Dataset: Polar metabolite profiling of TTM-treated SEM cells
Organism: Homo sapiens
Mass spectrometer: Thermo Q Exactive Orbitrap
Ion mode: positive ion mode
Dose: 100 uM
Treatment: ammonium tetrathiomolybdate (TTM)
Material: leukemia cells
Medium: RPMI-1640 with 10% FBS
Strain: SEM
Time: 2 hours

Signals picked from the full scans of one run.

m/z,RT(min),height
126.128,0.10,3.4e5
156.175,0.10,1.4e5
128.144,0.12,3.9e5
142.159,0.12,1.4e5
140.144,0.20,1.6e5
238.200,1.02,4.8e5
199.181,1.14,4.8e5
812.545,1.34,5.8e5
887.566,1.34,5.7e5
959.399,1.34,5.5e5
884.545,1.34,5.3e5
339.290,1.34,4.7e5
596.574,1.34,3.0e5
943.422,1.36,9.8e5
762.530,1.36,9.4e5
882.605,1.36,8.8e5
385.274,1.36,7.7e5
603.536,1.36,7.6e5
814.560,1.36,6.4e5
930.427,1.36,6.2e5
918.373,1.36,6.1e5
605.551,1.36,5.8e5
885.369,1.36,5.7e5
577.520,1.36,4.8e5
889.581,1.36,4.5e5
816.576,1.36,4.4e5
946.402,1.36,4.1e5
865.580,1.36,4.0e5
682.364,1.36,4.0e5
776.233,1.36,3.8e5
901.347,1.36,3.7e5
908.617,1.36,3.6e5
864.577,1.36,3.3e5
928.592,1.36,3.3e5
625.520,1.36,3.2e5
930.607,1.36,3.0e5
850.252,1.36,2.8e5
863.566,1.36,2.7e5
932.623,1.36,2.1e5
695.360,1.38,8.8e5
902.578,1.38,7.4e5
654.334,1.38,6.4e5
663.455,1.38,6.1e5
674.288,1.38,6.1e5
740.524,1.38,6.1e5
628.195,1.38,6.0e5
520.510,1.38,5.8e5
852.555,1.38,5.8e5
702.214,1.38,5.3e5
554.177,1.38,5.3e5
371.102,1.38,4.2e5
610.185,1.38,3.9e5
884.613,1.38,3.3e5
685.204,1.38,3.2e5
829.557,1.38,2.6e5
78.285,1.38,2.1e5
732.342,1.40,4.3e5
888.570,1.40,3.6e5
682.563,1.40,3.5e5
729.563,1.40,3.1e5
686.203,1.40,2.6e5
860.617,1.42,9.9e5
764.523,1.42,8.0e5
805.557,1.42,7.9e5
777.560,1.42,7.2e5
678.478,1.42,6.0e5
795.573,1.42,5.5e5
369.352,1.42,4.1e5
717.592,1.42,4.0e5
729.592,1.42,3.8e5
777.234,1.42,3.0e5
300.199,1.42,2.7e5
826.632,1.42,2.6e5
708.514,1.42,2.6e5
600.470,1.42,2.5e5
852.249,1.42,2.0e5
721.508,1.44,9.9e5
820.621,1.44,9.9e5
840.650,1.44,9.5e5
742.539,1.44,8.6e5
692.559,1.44,8.6e5
754.538,1.44,8.1e5
702.541,1.44,7.8e5
81.506,1.44,7.5e5
907.611,1.44,7.5e5
384.773,1.44,7.3e5
590.428,1.44,6.7e5
776.584,1.44,6.6e5
742.576,1.44,6.5e5
684.204,1.44,6.2e5
84.397,1.44,6.0e5
89.842,1.44,6.0e5
87.735,1.44,5.9e5
811.670,1.44,5.3e5
87.176,1.44,5.2e5
90.066,1.44,5.2e5
503.338,1.44,5.1e5
878.572,1.44,5.0e5
820.585,1.44,4.8e5
436.343,1.44,4.8e5
